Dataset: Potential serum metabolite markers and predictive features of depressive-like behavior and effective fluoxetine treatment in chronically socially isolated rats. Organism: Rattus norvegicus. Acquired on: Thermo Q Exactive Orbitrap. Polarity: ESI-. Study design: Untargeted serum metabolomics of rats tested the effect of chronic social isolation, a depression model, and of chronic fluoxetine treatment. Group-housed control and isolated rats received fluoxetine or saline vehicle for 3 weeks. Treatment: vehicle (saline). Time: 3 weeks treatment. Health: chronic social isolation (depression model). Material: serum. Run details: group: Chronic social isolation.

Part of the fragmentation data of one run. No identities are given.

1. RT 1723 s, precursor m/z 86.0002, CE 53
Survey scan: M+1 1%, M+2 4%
[50.8977|15.69; 60.9603|15.48; 79.9154|17.99; 86.0002|100.00]

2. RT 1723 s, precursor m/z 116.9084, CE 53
[51.8491|16.83; 73.0297|34.47; 79.4792|21.44; 82.7254|21.58; 99.9271|100.00; 101.6677|24.21]

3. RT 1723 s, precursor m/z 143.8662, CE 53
[55.0552|100.00; 57.7891|98.78; 58.5513|82.08; 88.1877|99.27; 126.7864|86.91]

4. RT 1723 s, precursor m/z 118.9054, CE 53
[55.1778|69.09; 56.3447|76.66; 61.6518|84.42; 66.7874|79.25; 70.1425|89.26; 74.0298|80.71; 77.7090|81.40; 83.7356|86.33; 90.8972|83.79; 91.9775|100.00; 104.8384|92.72]

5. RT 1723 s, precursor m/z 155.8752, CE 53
[50.3071|22.46; 55.8781|22.14; 57.9755|100.00; 58.1460|21.79; 85.9245|23.05; 88.8815|24.60; 113.8373|26.95]

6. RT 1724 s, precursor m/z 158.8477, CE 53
[57.5400|60.30; 62.3995|57.71; 70.1639|57.91; 75.4560|67.29; 91.2085|55.81; 158.8478|100.00]

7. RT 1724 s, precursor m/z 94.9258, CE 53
[51.4730|67.68; 59.6358|100.00; 59.8990|81.98; 63.7609|85.25; 71.6699|80.81]

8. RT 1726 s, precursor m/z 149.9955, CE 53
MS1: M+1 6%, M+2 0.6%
[54.6816|57.57; 56.5972|42.14; 78.4534|53.27; 78.8304|52.05; 95.1778|52.49; 112.7992|74.56; 136.1025|59.08; 139.8377|67.24; 149.9956|100.00]

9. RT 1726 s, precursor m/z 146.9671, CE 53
[61.9882|100.00; 67.5497|4.04; 75.4467|4.28; 89.0255|7.72; 100.1693|5.35; 100.3662|4.32; 100.3895|4.96]

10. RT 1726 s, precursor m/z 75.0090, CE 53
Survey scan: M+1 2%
[58.3292|20.32; 64.0527|22.19; 72.0705|20.63; 75.0089|100.00]

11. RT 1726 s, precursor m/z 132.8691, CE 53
[50.6026|31.79; 57.0899|28.71; 63.8504|31.88; 66.5154|31.91; 77.9219|34.35; 85.6471|34.16; 97.6058|35.74; 132.8689|100.00]

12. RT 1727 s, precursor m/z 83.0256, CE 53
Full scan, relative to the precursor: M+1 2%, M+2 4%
[76.4940|30.54; 79.6889|40.99; 83.0256|100.00]

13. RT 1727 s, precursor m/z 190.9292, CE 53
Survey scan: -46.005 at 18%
[56.8786|61.13; 59.4675|73.63; 87.9259|100.00; 102.9497|76.90; 148.9897|92.68]

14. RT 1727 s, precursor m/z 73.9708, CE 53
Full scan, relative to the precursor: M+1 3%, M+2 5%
[50.7682|84.81; 53.5010|97.61; 54.7379|78.71; 58.3963|81.20; 62.5911|89.84; 63.7246|80.22; 64.3887|87.21; 64.8012|91.06; 66.6875|82.62; 68.4120|82.18; 69.6939|100.00; 70.1286|83.59; 70.2877|84.28; 71.4742|80.32]

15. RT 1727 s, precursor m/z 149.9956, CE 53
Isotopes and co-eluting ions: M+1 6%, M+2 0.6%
[71.6635|96.48; 89.4594|98.93; 127.3521|100.00]

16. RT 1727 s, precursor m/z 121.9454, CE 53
[54.8235|30.10; 59.5140|43.43; 61.9883|100.00; 71.2973|41.58; 72.3593|35.08; 75.2313|34.47; 88.3819|41.75]

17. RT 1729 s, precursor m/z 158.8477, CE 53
[54.6281|74.17; 59.2208|80.91; 66.5487|86.33; 66.8139|77.59; 97.5699|100.00]

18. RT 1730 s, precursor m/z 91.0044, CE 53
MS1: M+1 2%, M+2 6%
[58.7258|99.76; 60.5323|88.27; 79.5410|96.84; 82.4192|100.00]

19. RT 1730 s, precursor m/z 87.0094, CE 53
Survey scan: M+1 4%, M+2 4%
[53.4018|50.59; 56.1169|46.00; 72.4000|58.54; 87.0094|100.00]

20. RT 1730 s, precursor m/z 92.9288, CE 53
[65.0145|100.00; 84.0561|56.90; 92.9289|85.22]

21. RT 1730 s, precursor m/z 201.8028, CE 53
[50.3461|35.57; 52.3265|35.67; 75.6078|39.53; 121.4858|41.50; 123.1283|38.67; 144.2451|39.94; 146.1958|44.63; 164.8372|100.00]

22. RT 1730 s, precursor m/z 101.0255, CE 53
[52.3263|92.01; 65.7355|100.00; 66.7048|78.96; 70.0587|77.81; 85.1286|91.50]

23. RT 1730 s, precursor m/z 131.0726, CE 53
[59.0487|74.66; 59.0905|78.81; 60.1077|79.25; 64.7563|98.14; 123.4357|93.36; 131.0716|100.00]

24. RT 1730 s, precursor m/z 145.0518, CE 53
[75.8663|91.08; 91.9739|100.00; 106.6239|94.09]

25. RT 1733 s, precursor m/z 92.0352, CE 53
[52.2620|14.09; 73.5628|14.48; 92.0352|100.00]

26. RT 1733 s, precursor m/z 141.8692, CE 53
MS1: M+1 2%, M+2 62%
[56.7089|72.02; 80.6993|78.56; 81.3997|76.86; 90.4466|80.08; 99.4345|79.10; 100.2939|88.18; 103.4680|79.15; 112.3455|87.55; 112.6917|86.77; 116.8666|100.00; 121.8159|93.80; 138.8137|85.11]

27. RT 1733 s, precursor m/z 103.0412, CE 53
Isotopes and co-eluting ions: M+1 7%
[75.3131|94.29; 91.0105|100.00]

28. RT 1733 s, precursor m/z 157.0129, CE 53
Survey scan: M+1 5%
[70.0726|50.10; 85.9904|52.25; 89.0250|100.00; 153.1917|59.67]

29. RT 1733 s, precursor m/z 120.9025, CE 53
[53.2749|82.08; 59.3488|90.51; 62.2770|86.07; 81.5186|88.36; 90.8363|88.22; 98.3035|100.00; 109.9203|91.29]

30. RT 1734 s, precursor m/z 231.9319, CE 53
[61.9884|74.02; 91.6122|93.90; 127.8341|82.96; 137.2315|86.67; 163.1166|100.00]

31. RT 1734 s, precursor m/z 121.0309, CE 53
[63.5697|40.72; 65.1942|50.73; 65.6639|46.90; 65.7457|44.53; 68.3063|51.37; 96.9503|49.95; 121.0309|100.00]

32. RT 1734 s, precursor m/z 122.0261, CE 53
[58.4215|18.35; 61.9882|100.00]

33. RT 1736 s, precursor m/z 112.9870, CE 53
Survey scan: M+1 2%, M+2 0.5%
[65.6812|8.83; 65.6947|9.98; 68.9959|100.00; 73.0834|11.96; 80.6794|8.86; 88.6155|10.39; 91.9746|14.53]

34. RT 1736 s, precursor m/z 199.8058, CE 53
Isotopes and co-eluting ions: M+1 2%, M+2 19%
[85.0406|13.88; 91.9762|16.28; 159.0799|19.32; 162.8398|100.00; 164.8373|75.34; 199.8057|69.48]

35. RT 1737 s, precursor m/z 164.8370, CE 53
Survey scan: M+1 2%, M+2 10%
[55.6560|27.05; 57.3633|24.61; 63.5490|24.40; 87.5021|25.88; 97.7092|26.49; 102.7374|28.71; 103.9458|30.49; 115.0300|25.81; 144.3996|26.10; 145.3425|28.10; 145.7684|28.34; 164.8376|100.00]

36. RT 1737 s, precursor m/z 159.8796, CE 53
[57.2605|58.30; 63.5894|48.83; 80.5734|82.18; 107.9359|60.25; 131.2340|69.87; 141.8699|100.00; 155.9356|68.07]

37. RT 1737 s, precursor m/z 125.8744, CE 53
[77.0542|89.99; 80.8996|100.00]

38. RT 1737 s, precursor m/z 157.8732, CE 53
[53.7755|29.30; 57.8570|28.37; 57.9755|100.00; 88.2865|28.88; 110.1981|36.94; 135.1187|28.66]

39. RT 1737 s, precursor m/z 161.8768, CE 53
[50.1049|61.33; 54.8957|62.50; 82.1177|64.75; 134.6922|74.32; 141.4891|74.07; 143.8658|100.00]

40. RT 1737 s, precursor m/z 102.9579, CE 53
[52.3130|62.89; 59.0136|100.00; 65.9007|73.00; 81.6965|79.49; 85.4497|73.58]

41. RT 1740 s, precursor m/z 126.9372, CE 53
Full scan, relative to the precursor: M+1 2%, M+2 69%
[82.9468|84.13; 83.6451|100.00; 93.7905|94.24; 109.9713|83.89]

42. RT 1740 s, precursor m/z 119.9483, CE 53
[61.9883|100.00; 65.4448|7.70; 100.6550|7.62; 105.7284|6.72; 110.2608|7.14; 114.6854|8.27]

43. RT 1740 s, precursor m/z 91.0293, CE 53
[52.8513|47.68; 54.0820|50.83; 54.1987|51.51; 64.6632|50.83; 67.4111|50.39; 81.3424|69.24; 91.0296|100.00]

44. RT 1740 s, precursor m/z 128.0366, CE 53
[50.8821|98.19; 51.4745|82.37; 52.6746|69.09; 56.6871|82.96; 68.3912|100.00; 89.9850|91.65]

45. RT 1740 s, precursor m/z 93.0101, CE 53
[65.0144|94.97; 84.9534|63.09; 93.0102|100.00]

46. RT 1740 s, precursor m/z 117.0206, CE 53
[51.3454|13.82; 55.4715|14.90; 56.3401|15.62; 61.8986|16.67; 66.2328|16.86; 88.3226|18.80; 88.6841|17.74; 94.4403|21.73; 94.4528|21.48; 99.9269|100.00; 111.4231|17.42]

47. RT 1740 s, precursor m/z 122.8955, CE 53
[55.1935|76.66; 59.4640|75.27; 68.3718|83.17; 119.9056|100.00]

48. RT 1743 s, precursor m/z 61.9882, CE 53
[61.9883|100.00]

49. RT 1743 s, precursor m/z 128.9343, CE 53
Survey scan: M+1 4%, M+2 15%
[73.5011|94.19; 73.7803|78.17; 81.1459|81.30; 91.9876|82.03; 122.9596|100.00]

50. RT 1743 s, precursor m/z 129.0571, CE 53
[51.9086|35.77; 53.6714|44.53; 56.3286|45.53; 68.8407|36.96; 70.9073|41.70; 84.9438|100.00]

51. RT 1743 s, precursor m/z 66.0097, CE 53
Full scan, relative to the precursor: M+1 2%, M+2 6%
[56.8451|4.57; 58.8209|5.08; 61.3808|5.48; 62.4672|6.54; 66.0097|100.00]

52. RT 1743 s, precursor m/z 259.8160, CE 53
[50.3545|70.80; 51.2962|65.53; 51.5249|57.67; 57.5211|68.90; 67.6494|69.43; 79.6353|76.12; 81.2037|78.32; 86.4267|65.67; 86.4961|67.14; 91.9748|100.00; 102.7823|90.97; 105.7936|71.48]

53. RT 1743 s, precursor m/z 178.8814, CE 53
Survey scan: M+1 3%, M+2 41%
[51.1141|41.63; 57.9754|100.00; 59.9114|36.57; 60.5365|41.46; 64.5637|36.57; 68.2781|40.94; 82.4941|45.61; 89.4839|46.75; 90.0627|43.29; 96.5579|44.07; 132.2098|58.84]

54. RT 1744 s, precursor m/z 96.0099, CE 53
[63.6692|70.17; 68.0143|100.00]

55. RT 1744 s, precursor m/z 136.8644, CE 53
[53.1979|63.62; 56.5696|70.85; 63.7209|65.53; 74.0263|93.70; 93.0357|100.00; 97.5659|79.25]

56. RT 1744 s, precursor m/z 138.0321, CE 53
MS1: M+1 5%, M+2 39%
[58.8713|84.23; 113.6678|100.00]

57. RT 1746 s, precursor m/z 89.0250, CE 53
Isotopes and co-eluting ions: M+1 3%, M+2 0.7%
[71.0137|3.03; 75.9449|0.62; 87.0092|2.01; 89.0250|100.00]

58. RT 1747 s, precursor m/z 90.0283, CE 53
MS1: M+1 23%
[50.0568|15.34; 54.0326|13.72; 56.7384|13.94; 63.4939|14.69; 71.4026|14.83; 90.0284|100.00]

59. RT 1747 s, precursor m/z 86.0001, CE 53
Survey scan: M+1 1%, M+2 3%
[52.3052|26.78; 59.2866|24.35; 86.0002|100.00]

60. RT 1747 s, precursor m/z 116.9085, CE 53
[50.8335|14.58; 52.4208|16.17; 57.0523|13.45; 63.3277|16.91; 65.2671|18.40; 79.6744|18.09; 80.5435|17.09; 89.8534|18.91; 94.8492|15.64; 95.6827|16.96; 96.3978|17.42; 99.9268|100.00; 104.8268|18.52]

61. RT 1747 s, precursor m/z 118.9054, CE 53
[55.6806|83.69; 57.4862|79.59; 57.6653|100.00; 66.7429|97.61; 71.6123|92.82; 71.7104|85.64; 71.7333|89.26; 86.6267|82.47]

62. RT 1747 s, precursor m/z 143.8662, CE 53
[50.8689|65.82; 67.2617|79.05; 72.2262|88.33; 79.5333|85.55; 104.6756|81.54; 131.4428|87.35; 132.5115|86.96; 141.3588|100.00]

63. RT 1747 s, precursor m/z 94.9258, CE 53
[51.5947|78.81; 51.8037|84.86; 61.1971|86.43; 73.9400|100.00; 80.7578|92.82; 82.4100|89.45]

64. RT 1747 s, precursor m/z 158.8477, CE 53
[62.4191|81.79; 81.3816|100.00; 112.7632|90.97; 125.2993|83.64; 151.0772|75.83]

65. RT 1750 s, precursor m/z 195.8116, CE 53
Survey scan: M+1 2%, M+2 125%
[160.8433|100.00; 195.8121|23.06]

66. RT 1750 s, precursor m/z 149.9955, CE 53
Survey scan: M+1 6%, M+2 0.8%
[63.9875|27.95; 65.9725|32.69; 70.0222|36.72; 73.0033|30.74; 98.0542|39.06; 149.9954|100.00]

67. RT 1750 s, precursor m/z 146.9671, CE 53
[61.9883|100.00; 89.0249|4.64; 141.5339|4.98]

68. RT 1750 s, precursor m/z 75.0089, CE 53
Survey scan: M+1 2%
[50.1759|22.99; 61.0575|22.07; 68.2807|23.61; 75.0091|100.00]

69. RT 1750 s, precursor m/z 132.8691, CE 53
[51.6902|26.10; 75.3629|38.67; 90.6631|35.03; 105.9957|32.18; 113.0016|34.38; 113.2341|27.78; 132.8693|100.00]

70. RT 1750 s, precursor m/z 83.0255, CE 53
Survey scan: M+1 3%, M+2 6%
[60.5257|44.09; 75.1652|47.63; 83.0256|100.00]

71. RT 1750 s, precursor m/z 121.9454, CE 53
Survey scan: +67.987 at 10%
[57.5179|24.96; 61.9883|100.00; 68.7520|26.20; 82.8682|25.81; 109.6208|39.70]

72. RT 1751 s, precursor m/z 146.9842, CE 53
[61.9883|100.00; 68.1245|4.07; 89.0248|5.22]

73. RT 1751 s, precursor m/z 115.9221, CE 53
[56.7940|85.21; 57.4753|100.00; 72.7895|92.14; 78.5986|86.72; 81.9124|96.88; 106.7423|90.77]

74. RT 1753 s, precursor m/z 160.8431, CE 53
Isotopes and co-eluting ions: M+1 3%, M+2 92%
[50.2210|6.45; 52.5561|5.99; 60.9712|6.27; 64.3075|7.31; 105.3482|7.22; 108.4588|8.36; 109.7356|6.36; 123.1662|7.86; 160.8431|100.00]

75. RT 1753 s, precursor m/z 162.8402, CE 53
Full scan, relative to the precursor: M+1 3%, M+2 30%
[52.0744|4.67; 52.2618|7.21; 62.1531|5.05; 95.3117|5.33; 101.4285|6.69; 103.7953|5.71; 146.1459|7.14; 162.8403|100.00]

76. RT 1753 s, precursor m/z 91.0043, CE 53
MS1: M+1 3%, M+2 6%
[51.7942|100.00]

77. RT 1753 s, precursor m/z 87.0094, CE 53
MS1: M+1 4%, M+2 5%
[53.8915|57.03; 58.4241|66.31; 62.1159|71.29; 79.7743|65.33; 87.0095|100.00]

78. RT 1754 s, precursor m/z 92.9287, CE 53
[84.1415|78.00; 92.9288|100.00]

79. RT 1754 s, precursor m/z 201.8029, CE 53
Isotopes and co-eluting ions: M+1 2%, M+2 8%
[50.6292|38.06; 61.0355|43.14; 66.7839|38.67; 71.6172|36.18; 164.8374|100.00]

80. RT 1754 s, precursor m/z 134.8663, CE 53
[56.2101|33.59; 59.3406|26.56; 134.8664|100.00]

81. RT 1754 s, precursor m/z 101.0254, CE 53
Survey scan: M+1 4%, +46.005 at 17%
[51.0736|80.68; 66.0504|93.18; 76.9624|100.00]

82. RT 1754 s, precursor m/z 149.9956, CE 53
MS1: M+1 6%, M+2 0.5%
[54.5112|88.82; 54.8207|77.64; 71.1098|83.15; 78.2928|86.23; 88.5042|90.77; 108.3956|100.00]

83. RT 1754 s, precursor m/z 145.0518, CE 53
[53.5502|72.17; 62.8470|92.14; 67.8858|84.47; 71.2950|75.20; 78.6900|78.52; 120.4905|84.47; 121.6333|100.00]

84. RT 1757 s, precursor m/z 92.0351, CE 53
[52.4449|13.76; 60.4988|14.00; 92.0353|100.00]

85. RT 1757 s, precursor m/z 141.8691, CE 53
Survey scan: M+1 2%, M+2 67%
[52.9518|73.97; 60.5197|85.99; 75.0410|78.91; 80.1417|79.64; 120.3090|84.67; 121.2136|77.00; 141.8693|100.00]

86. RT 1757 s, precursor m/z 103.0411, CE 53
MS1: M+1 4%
[53.5675|96.00; 57.0347|78.17; 57.2674|83.64; 64.7371|89.01; 79.0708|88.04; 82.3377|97.07; 91.5323|99.41; 97.6037|93.60; 97.7659|83.84; 100.8643|100.00]

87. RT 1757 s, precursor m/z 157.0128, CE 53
[52.6157|51.90; 56.4367|60.06; 58.8910|57.08; 70.5294|72.95; 89.0252|100.00; 94.6891|73.83; 123.1797|70.56; 127.5176|74.51]

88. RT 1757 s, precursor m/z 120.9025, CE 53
[90.1112|100.00; 102.0965|85.10]

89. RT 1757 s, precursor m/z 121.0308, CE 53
[75.1737|35.74; 75.2473|34.42; 82.6057|47.53; 94.6139|38.57; 108.0160|48.83; 118.1410|51.37; 121.0308|100.00]

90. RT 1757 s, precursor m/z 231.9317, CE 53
[61.9882|100.00; 71.6825|86.18; 91.5442|74.61; 152.1002|73.97; 178.3742|80.03; 181.7859|78.17]

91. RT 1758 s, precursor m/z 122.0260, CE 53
[50.0257|30.13; 57.1722|29.61; 61.9883|100.00; 69.4876|29.98; 72.9701|28.71; 117.4170|33.54]
